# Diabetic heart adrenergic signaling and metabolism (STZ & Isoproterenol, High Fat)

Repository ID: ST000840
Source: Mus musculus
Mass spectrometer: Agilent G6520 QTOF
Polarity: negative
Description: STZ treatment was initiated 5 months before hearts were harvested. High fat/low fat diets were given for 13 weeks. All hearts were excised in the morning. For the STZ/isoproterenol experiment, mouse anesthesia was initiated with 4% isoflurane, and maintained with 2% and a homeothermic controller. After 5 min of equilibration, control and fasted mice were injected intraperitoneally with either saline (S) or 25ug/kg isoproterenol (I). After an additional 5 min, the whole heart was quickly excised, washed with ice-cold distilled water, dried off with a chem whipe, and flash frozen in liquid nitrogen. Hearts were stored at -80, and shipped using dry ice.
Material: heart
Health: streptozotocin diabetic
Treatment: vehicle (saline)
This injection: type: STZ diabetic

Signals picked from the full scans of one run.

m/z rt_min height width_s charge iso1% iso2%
699.471 30.51 1.5e3 28 - - -
208.065 30.51 1.1e3 20 - - -
805.483 30.53 9.5e2 6 - - -
814.526 30.53 8.9e2 9 - - -
866.556 30.54 1.5e3 183 - - -
802.523 30.54 1.3e3 7 - - -
442.122 30.63 9.8e2 30 - - -
233.035 30.63 9.5e2 13 - - -
894.819 30.63 8.8e2 12 - - -
814.516 30.64 9.1e2 6 - - -
803.523 30.66 8.1e2 24 - - -
262.999 30.68 8.0e2 39 - - -
913.557 30.69 2.2e3 54 - - -
769.496 30.73 1.3e3 41 - - -
116.958 30.76 1.3e3 160 - - -
804.501 30.76 1.1e3 8 - - -
247.040 30.76 1.0e3 34 - - -
330.967 30.77 8.4e2 26 - - -
811.499 30.81 8.6e2 13 - - -
778.526 30.86 1.0e3 23 - - -
227.193 30.86 8.3e2 6 - - -
848.540 30.91 1.6e3 27 - - -
878.555 30.92 8.3e2 47 - - -
810.514 30.94 9.0e2 7 - - -
637.192 30.94 8.9e2 83 - - -
777.527 30.96 1.8e3 29 - - -
769.505 30.97 1.4e3 7 - - -
991.930 31.01 9.9e2 103 - - -
791.536 31.01 9.6e2 16 - - -
830.492 31.01 8.7e2 12 - - -
247.037 31.04 1.1e3 11 - - -
586.482 31.06 1.2e3 96 - - -
592.349 31.06 8.9e2 94 2 53 -
479.163 31.07 9.7e2 88 - - -
130.987 31.07 8.2e2 8 - - -
819.557 31.11 2.4e3 221 - - -
802.537 31.11 1.1e3 30 - - -
465.114 31.14 1.8e3 94 - - -
808.552 31.14 1.1e3 10 - - -
443.120 31.16 1.5e3 155 - - -
232.994 31.16 8.6e2 23 - - -
732.519 31.17 1.3e3 94 - - -
795.537 31.19 4.0e3 136 - - -
744.536 31.19 1.3e3 12 - - -
770.506 31.19 1.3e3 73 - - -
711.921 31.21 9.1e2 55 - - -
1121.993 31.21 8.9e2 158 - - -
885.532 31.22 8.8e2 11 - - -
768.521 31.24 2.8e3 291 - - -
670.548 31.24 9.0e2 22 - - -
407.146 31.26 1.1e3 103 - - -
331.257 31.29 1.8e3 229 - - -
769.512 31.29 1.7e3 61 - - -
247.039 31.29 1.1e3 17 - - -
259.910 31.29 8.6e2 7 - - -
812.523 31.31 4.0e3 76 1 56 27
805.480 31.32 1.1e3 48 - - -
673.465 31.34 2.1e3 133 - - -
282.244 31.34 1.1e3 76 - - -
758.547 31.36 1.7e3 124 - - -
796.531 31.37 2.5e3 120 - - -
479.162 31.37 9.3e2 11 - - -
289.051 31.39 1.2e3 46 - - -
442.123 31.39 1.1e3 50 - - -
818.555 31.40 4.7e3 228 - - -
744.530 31.40 1.3e3 151 - - -
674.470 31.42 1.2e3 84 - - -
208.064 31.42 9.9e2 30 - - -
700.494 31.45 1.6e3 142 - - -
668.558 31.45 1.1e3 62 - - -
802.545 31.45 1.1e3 19 1 38 -
275.099 31.45 9.9e2 120 - - -
227.195 31.47 8.0e2 32 - - -
770.517 31.49 1.2e3 13 - - -
759.547 31.50 9.7e2 36 - - -
779.491 31.50 8.7e2 11 - - -
271.091 31.50 8.1e2 18 - - -
303.224 31.52 1.2e3 71 - - -
797.528 31.52 1.1e3 123 - - -
804.460 31.59 1.8e3 69 - - -
740.495 31.67 1.0e3 48 - - -
391.277 31.67 9.5e2 44 - - -
407.148 31.69 1.1e3 48 - - -
701.490 31.70 9.9e2 66 - - -
1023.336 31.72 1.4e3 83 1 95 -
407.143 31.72 1.1e3 15 - - -
422.218 31.72 8.2e2 26 - - -
809.558 31.74 1.1e3 18 - - -
208.064 31.74 9.1e2 94 - - -
938.979 31.75 1.1e3 30 - - -
247.042 31.75 9.5e2 17 - - -
1025.338 31.77 1.2e3 72 - - -
198.946 31.77 1.1e3 27 - - -
289.050 31.79 1.1e3 43 - - -
232.995 31.79 8.6e2 23 - - -
675.475 31.80 8.1e2 5 1 38 -
765.508 31.84 4.8e3 88 - - -
805.465 31.92 1.2e3 66 - - -
327.224 31.95 1.8e3 115 - - -
211.073 31.97 1.8e3 281 - - -
120.034 31.97 9.5e2 120 - - -
779.511 31.97 8.6e2 13 - - -
257.917 32.05 1.2e3 78 - - -
763.490 32.05 8.0e2 10 - - -
303.224 32.07 1.2e3 26 - - -
725.506 32.08 1.1e3 10 - - -
745.473 32.08 9.7e2 13 - - -
285.091 32.12 1.2e3 179 - - -
938.977 32.13 9.5e2 16 - - -
247.040 32.15 1.2e3 48 - - -
702.489 32.17 9.0e2 43 - - -
465.116 32.18 1.7e3 34 1 29 -
802.555 32.18 1.0e3 11 1 70 -
854.547 32.20 1.0e3 67 - - -
959.952 32.22 1.3e3 73 - - -
636.195 32.23 8.8e2 102 - - -
732.505 32.23 8.3e2 15 - - -
830.474 32.25 1.8e3 91 - - -
769.515 32.25 1.0e3 6 - - -
422.218 32.25 8.2e2 22 - - -
791.528 32.25 8.2e2 65 - - -
407.143 32.25 8.1e2 10 - - -
752.524 32.27 1.4e3 9 - - -
674.478 32.28 9.0e2 29 - - -
836.522 32.28 8.5e2 20 - - -
873.572 32.30 1.0e3 61 - - -
233.038 32.30 9.1e2 30 - - -
831.476 32.32 1.0e3 77 - - -
675.480 32.32 1.0e3 21 - - -
879.575 32.32 8.5e2 64 - - -
715.494 32.33 2.4e3 53 - - -
303.223 32.33 1.2e3 21 - - -
465.122 32.33 9.6e2 8 - - -
670.561 32.35 1.0e3 96 - - -
779.530 32.38 1.0e3 23 - - -
885.529 32.40 2.5e3 56 - - -
714.491 32.42 4.5e3 56 - - -
329.241 32.42 1.9e3 94 - - -
247.037 32.42 1.0e3 5 - - -
654.542 32.42 9.3e2 71 1 51 -
840.551 32.43 2.4e3 96 - - -
703.476 32.45 8.6e2 23 - - -
793.290 32.47 8.2e2 78 - - -
878.572 32.50 1.5e3 134 - - -
755.470 32.52 1.2e3 89 - - -
852.544 32.53 1.1e3 108 - - -
745.462 32.53 1.1e3 56 - - -
600.220 32.55 1.3e3 266 - - -
876.588 32.55 1.0e3 84 - - -
745.474 32.57 1.0e3 7 - - -
872.568 32.58 3.1e3 130 1 33 -
740.505 32.62 3.9e3 51 - - -
247.040 32.62 1.2e3 11 - - -
886.531 32.65 1.4e3 60 - - -
808.560 32.67 2.8e3 113 - - -
897.584 32.67 1.4e3 108 - - -
741.509 32.68 1.9e3 51 - - -
329.244 32.68 1.6e3 14 - - -
198.948 32.68 9.7e2 23 - - -
798.518 32.70 1.1e3 64 1 55 -
816.548 32.70 1.1e3 20 - - -
745.474 32.71 1.1e3 9 - - -
779.534 32.73 1.1e3 26 - - -
702.485 32.73 9.6e2 39 - - -
303.225 32.73 9.5e2 44 - - -
407.143 32.73 8.6e2 6 - - -
465.116 32.76 1.4e3 43 - - -
247.040 32.76 1.2e3 5 - - -
809.564 32.78 1.5e3 91 - - -
592.348 32.78 8.4e2 26 - - -
116.958 32.80 1.1e3 40 - - -
751.526 32.81 4.2e3 208 - - -
841.555 32.81 1.1e3 109 - - -
327.226 32.83 1.0e3 6 - - -
654.526 32.83 1.0e3 10 - - -
758.539 32.85 1.0e3 5 - - -
325.021 32.85 8.1e2 19 - - -
289.050 32.86 1.2e3 59 - - -
141.012 32.86 8.8e2 7 - - -
701.483 32.88 1.6e3 92 - - -
284.259 32.88 9.4e2 82 - - -
745.469 32.90 9.6e2 21 - - -
327.223 32.90 8.8e2 27 - - -
802.549 32.91 1.2e3 81 - - -
612.499 32.93 9.9e2 41 1 51 41
479.165 32.93 8.4e2 74 - - -
755.480 32.93 8.0e2 6 - - -
198.946 32.95 1.0e3 8 - - -
838.539 32.96 2.9e3 96 1 57 -
655.542 32.98 8.1e2 30 - - -
808.552 33.00 2.1e3 11 - - -
834.516 33.00 1.0e3 55 - - -
854.556 33.00 9.9e2 40 - - -
275.098 33.00 8.7e2 37 - - -
271.090 33.00 8.3e2 17 - - -
880.574 33.03 8.0e2 54 1 45 -
878.562 33.08 1.1e3 9 - - -
407.148 33.08 8.4e2 11 - - -
755.490 33.13 8.1e2 12 1 50 -
680.556 33.15 9.7e2 24 1 48 -
208.066 33.16 1.1e3 9 - - -
769.539 33.18 1.0e3 88 - - -
316.870 33.20 8.5e2 20 - - -
284.257 33.20 8.0e2 12 - - -
407.143 33.23 8.0e2 9 - - -
758.513 33.25 9.0e2 30 - - -
465.120 33.25 8.7e2 8 - - -
177.036 33.25 8.1e2 79 - - -
680.559 33.30 9.7e2 7 - - -
655.542 33.30 9.1e2 8 - - -
809.545 33.30 8.0e2 20 - - -
176.039 33.31 1.9e3 403 - - -
701.484 33.31 1.4e3 46 - - -
134.889 33.33 1.5e3 18 - - -
479.162 33.33 8.0e2 19 - - -
422.218 33.34 9.2e2 61 - - -
612.494 33.34 9.1e2 31 - - -
822.543 33.36 4.7e3 89 - - -
849.568 33.38 9.8e2 58 - - -
652.569 33.39 1.1e3 12 - - -
808.543 33.39 1.0e3 12 - - -
329.241 33.43 1.2e3 32 - - -
823.544 33.46 2.1e3 83 - - -
593.555 33.46 1.6e3 167 - - -
721.460 33.46 1.6e3 72 - - -
700.493 33.46 1.4e3 47 - - -
652.564 33.48 1.1e3 10 - - -
316.874 33.48 9.1e2 31 - - -
784.562 33.51 2.9e3 80 - - -
198.948 33.51 9.6e2 50 - - -
771.549 33.53 9.7e2 46 - - -
880.555 33.54 9.0e2 24 - - -
289.047 33.54 8.6e2 7 - - -
592.342 33.54 8.2e2 10 2 54 -
817.556 33.56 1.3e3 74 - - -
834.517 33.56 1.0e3 19 - - -
282.243 33.58 1.3e3 142 - - -
208.064 33.58 9.5e2 26 - - -
866.539 33.59 1.8e3 58 - - -
816.552 33.61 2.4e3 82 - - -
725.497 33.63 4.0e3 103 - - -
762.514 33.63 1.0e3 11 - - -
754.515 33.64 1.1e3 54 - - -
878.568 33.68 8.0e2 18 - - -
785.565 33.69 1.6e3 82 - - -
676.503 33.69 1.5e3 99 - - -
116.958 33.69 1.4e3 115 - - -
652.563 33.69 1.2e3 11 - - -
654.522 33.71 1.9e3 31 - - -
804.550 33.73 9.5e2 8 - - -
327.223 33.73 8.6e2 32 - - -
842.533 33.74 1.2e3 116 - - -
754.525 33.76 1.3e3 61 - - -
867.544 33.76 1.0e3 41 - - -
654.461 33.78 1.9e3 10 - - -
867.538 33.78 1.1e3 27 - - -
840.522 33.79 1.3e3 29 - - -
232.994 33.79 9.7e2 115 - - -
818.551 33.79 9.2e2 13 - - -
655.537 33.83 1.1e3 20 - - -
770.546 33.84 1.8e3 102 - - -
289.051 33.86 9.3e2 18 - - -
786.542 33.88 8.0e2 19 - - -
271.092 33.89 8.2e2 34 - - -
227.195 33.89 8.0e2 28 - - -
758.492 33.91 1.1e3 62 - - -
325.024 33.91 8.9e2 36 - - -
671.571 33.93 9.3e2 17 - - -
804.561 33.94 1.1e3 18 - - -
124.003 33.94 9.1e2 126 - - -
233.037 33.96 8.8e2 15 - - -
872.568 33.96 8.4e2 6 - - -
753.520 33.97 9.4e2 49 - - -
772.520 33.99 1.3e3 16 - - -
136.930 33.99 8.9e2 32 - - -
882.558 34.07 9.7e2 70 - - -
208.064 34.07 9.3e2 59 - - -
683.566 34.07 9.2e2 8 - - -
316.868 34.07 8.4e2 9 - - -
728.523 34.09 8.1e2 19 - - -
652.462 34.11 4.3e3 91 - - -
671.562 34.11 8.5e2 14 - - -
866.550 34.17 1.0e3 27 - - -
849.596 34.17 8.2e2 21 - - -
671.573 34.19 8.3e2 6 - - -
407.144 34.19 8.3e2 19 - - -
289.051 34.21 9.4e2 23 - - -
908.582 34.24 1.0e3 75 - - -
316.871 34.24 9.0e2 33 - - -
804.554 34.27 1.2e3 25 - - -
197.802 34.29 8.3e2 69 - - -
465.119 34.31 1.0e3 10 - - -
854.565 34.31 8.5e2 65 - - -
671.570 34.34 8.7e2 5 - - -
592.352 34.36 1.2e3 11 - - -
672.478 34.41 1.1e3 38 - - -
198.947 34.41 1.1e3 47 - - -
746.486 34.41 8.6e2 8 - - -
657.550 34.42 1.1e3 9 - - -
700.506 34.44 1.1e3 21 - - -
289.049 34.44 9.5e2 14 - - -
257.916 34.44 8.3e2 37 - - -
652.562 34.46 1.5e3 42 - - -
232.995 34.46 9.2e2 42 - - -
247.035 34.47 1.1e3 10 - - -
284.261 34.47 8.7e2 33 - - -
367.233 34.52 9.0e2 36 - - -
677.486 34.52 8.6e2 13 - - -
675.497 34.54 3.1e3 91 - - -
795.545 34.56 8.2e2 56 - - -
632.532 34.57 1.0e3 7 - - -
657.552 34.59 1.1e3 7 - - -
672.487 34.62 1.1e3 11 - - -
146.021 34.62 9.7e2 40 - - -
673.480 34.64 8.9e2 41 - - -
230.979 34.64 8.2e2 27 - - -
303.227 34.67 8.7e2 10 - - -
197.799 34.67 8.2e2 16 - - -
316.869 34.69 8.6e2 16 - - -
247.038 34.70 1.4e3 21 - - -
848.527 34.74 1.4e3 8 - - -
849.480 34.74 8.2e2 14 - - -
677.473 34.77 1.3e3 13 - - -
684.577 34.80 1.3e3 74 - - -
672.477 34.85 1.1e3 16 - - -
871.659 34.85 8.6e2 27 - - -
247.036 34.87 1.2e3 13 - - -
233.037 34.90 8.8e2 28 - - -
